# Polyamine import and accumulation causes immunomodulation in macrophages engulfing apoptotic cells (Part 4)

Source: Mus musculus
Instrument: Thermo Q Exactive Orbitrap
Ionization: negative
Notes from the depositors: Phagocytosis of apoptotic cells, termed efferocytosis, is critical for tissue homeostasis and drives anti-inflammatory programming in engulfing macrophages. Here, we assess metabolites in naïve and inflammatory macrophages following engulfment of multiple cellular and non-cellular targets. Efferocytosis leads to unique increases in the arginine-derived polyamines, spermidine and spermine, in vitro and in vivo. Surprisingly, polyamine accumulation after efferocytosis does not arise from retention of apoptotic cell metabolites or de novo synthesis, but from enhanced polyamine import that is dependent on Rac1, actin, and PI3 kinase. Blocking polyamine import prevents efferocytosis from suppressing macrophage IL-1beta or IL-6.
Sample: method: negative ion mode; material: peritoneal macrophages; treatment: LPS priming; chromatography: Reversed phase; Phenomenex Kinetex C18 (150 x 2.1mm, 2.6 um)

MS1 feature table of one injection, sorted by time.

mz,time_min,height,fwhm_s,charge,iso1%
147.055,0.05,5.2e3,6,-,-
116.924,0.07,4.8e4,4,-,-
118.991,0.07,6.0e3,3,-,-
132.981,0.07,5.0e3,2,-,-
117.931,0.08,4.4e3,2,-,-
111.027,0.08,5.2e3,7,-,-
156.990,0.08,5.0e3,4,-,-
129.004,0.08,5.0e3,4,-,-
187.061,0.08,4.5e3,9,-,-
131.000,0.09,6.4e3,7,-,-
177.040,0.10,7.1e3,10,-,-
111.038,0.10,6.5e3,6,-,-
150.997,0.10,6.5e3,11,-,-
169.050,0.10,6.0e3,4,-,-
136.897,0.10,4.3e3,6,-,-
220.965,0.12,6.1e3,6,-,-
174.985,0.14,6.4e3,20,-,-
170.045,0.14,6.1e3,16,-,-
109.984,0.14,5.6e3,8,-,-
101.042,0.14,5.3e3,5,-,-
106.048,0.15,6.2e3,6,-,-
118.028,0.16,6.2e3,6,-,-
118.968,0.16,5.7e3,6,-,-
154.995,0.16,5.2e3,11,-,-
152.034,0.16,4.8e3,5,-,-
152.082,0.17,5.9e3,14,-,-
68.997,0.17,5.5e3,6,-,-
138.018,0.19,2.0e4,8,-,-
141.984,0.19,7.3e3,19,-,-
172.993,0.19,6.1e3,18,-,-
160.934,0.19,4.9e3,4,-,-
186.076,0.19,7.9e3,12,-,-
96.031,0.19,6.0e3,6,-,-
118.991,0.19,5.4e3,8,-,-
248.972,0.19,4.5e3,3,-,-
161.011,0.20,6.8e3,10,-,-
157.920,0.20,6.3e3,5,-,-
220.913,0.20,6.2e3,17,-,-
135.038,0.20,6.1e3,20,-,-
96.976,0.21,2.4e4,9,-,-
126.038,0.21,8.1e3,28,-,-
123.030,0.21,7.9e3,13,-,-
136.990,0.21,7.2e3,12,-,-
153.041,0.21,4.9e3,3,-,-
126.935,0.22,6.5e3,18,-,-
111.038,0.23,5.9e3,6,-,-
91.038,0.23,4.5e3,5,-,-
248.960,0.23,5.9e3,7,-,-
75.018,0.23,5.6e3,5,-,-
142.040,0.23,5.2e3,6,-,-
96.976,0.24,2.2e4,3,-,-
227.201,0.24,7.3e3,17,-,-
149.023,0.24,6.0e3,4,-,-
235.170,0.27,5.1e3,5,-,-
173.056,0.27,5.0e3,13,-,-
145.050,0.27,1.8e4,16,-,-
155.106,0.27,6.6e3,9,-,-
154.935,0.27,6.6e3,3,-,-
177.077,0.27,5.0e3,11,-,-
138.018,0.28,1.7e4,6,-,-
96.983,0.28,7.2e3,19,-,-
167.056,0.28,5.9e3,7,-,-
174.933,0.28,5.6e3,12,-,-
154.974,0.28,4.6e3,4,-,-
116.931,0.29,2.6e4,12,-,-
94.982,0.29,7.1e3,10,-,-
136.990,0.29,6.4e3,3,-,-
97.011,0.29,6.3e3,15,-,-
132.980,0.29,6.2e3,18,-,-
190.964,0.29,5.7e3,6,-,-
129.074,0.29,5.6e3,5,-,-
101.042,0.30,4.6e3,6,-,-
196.868,0.30,4.3e3,4,-,-
96.976,0.31,2.0e4,3,-,-
166.956,0.31,9.5e3,21,-,-
150.998,0.31,6.2e3,3,-,-
240.870,0.31,6.0e3,2,-,-
248.960,0.31,5.6e3,8,-,-
126.995,0.31,5.1e3,9,-,-
149.023,0.34,6.1e3,10,-,-
96.976,0.34,1.9e4,2,-,-
178.993,0.34,6.9e3,12,-,-
177.040,0.35,5.1e3,5,-,-
138.018,0.36,1.7e4,6,-,-
107.940,0.36,6.9e3,23,-,-
96.031,0.36,5.1e3,3,-,-
116.931,0.37,2.9e4,11,-,-
142.011,0.37,6.5e3,13,-,-
176.045,0.37,6.1e3,10,-,-
198.896,0.37,6.0e3,4,-,-
180.040,0.37,5.8e3,9,-,-
155.943,0.37,5.8e3,9,-,-
169.050,0.37,5.1e3,6,-,-
136.897,0.37,4.9e3,9,-,-
145.069,0.37,4.6e3,6,-,-
194.056,0.37,4.5e3,3,-,-
136.990,0.38,7.3e3,8,-,-
118.991,0.38,6.8e3,9,-,-
244.874,0.38,5.5e3,11,-,-
167.056,0.38,5.5e3,6,-,-
